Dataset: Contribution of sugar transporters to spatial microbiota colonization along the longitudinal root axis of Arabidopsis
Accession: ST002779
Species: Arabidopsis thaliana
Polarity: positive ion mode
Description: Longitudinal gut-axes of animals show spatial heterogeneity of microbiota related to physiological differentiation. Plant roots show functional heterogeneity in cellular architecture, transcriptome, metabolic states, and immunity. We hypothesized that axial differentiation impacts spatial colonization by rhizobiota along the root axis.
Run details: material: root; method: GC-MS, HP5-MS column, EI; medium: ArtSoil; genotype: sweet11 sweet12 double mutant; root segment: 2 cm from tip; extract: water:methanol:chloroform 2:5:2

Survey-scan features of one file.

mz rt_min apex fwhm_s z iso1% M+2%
241.1 19.96 3.3e3 2 - - -
177.0 19.96 3.1e3 2 - - -
399.0 19.96 2.7e3 2 - - -
268.9 19.96 2.6e3 2 - - -
435.2 19.96 2.6e3 2 1 46 -
433.1 19.96 2.4e3 2 1 30 -
141.0 19.96 2.3e3 2 - - -
318.1 19.96 2.3e3 10 - - -
460.9 19.96 2.1e3 2 - - -
359.0 19.96 2.1e3 2 - - -
102.0 19.96 2.0e3 2 - - -
116.0 19.96 2.0e3 2 - - -
216.1 19.96 1.9e3 2 - - -
156.0 19.96 1.9e3 2 - - -
348.1 19.96 1.8e3 1 - - -
303.1 19.96 1.8e3 2 - - -
248.9 19.96 1.8e3 2 1 23 -
289.1 19.96 1.7e3 2 - - -
344.0 19.96 1.5e3 2 - - -
280.0 19.96 1.5e3 2 - - -
277.0 19.96 1.4e3 1 - - -
270.0 19.96 1.3e3 3 - - -
153.0 19.96 1.3e3 2 - - -
577.2 19.96 1.3e3 2 - - -
463.1 19.96 1.3e3 2 - - -
353.0 19.96 1.2e3 2 - - -
185.0 19.96 1.2e3 2 - - -
385.0 19.96 1.2e3 2 1 36 -
399.9 19.96 1.2e3 2 - - -
464.1 19.96 1.1e3 2 1 44 -
178.9 19.96 1.1e3 3 - - -
489.1 19.97 2.0e3 2 1 50 -
403.0 19.97 1.8e3 2 - - -
413.0 19.97 1.2e3 2 - - -
349.1 19.97 1.1e3 1 1 32 -
197.0 19.98 2.9e3 2 1 25 -
109.0 20.01 1.4e3 2 - - -
154.0 20.01 1.1e3 2 - - -
97.0 20.01 2.9e3 2 - - -
111.1 20.01 2.9e3 2 - - -
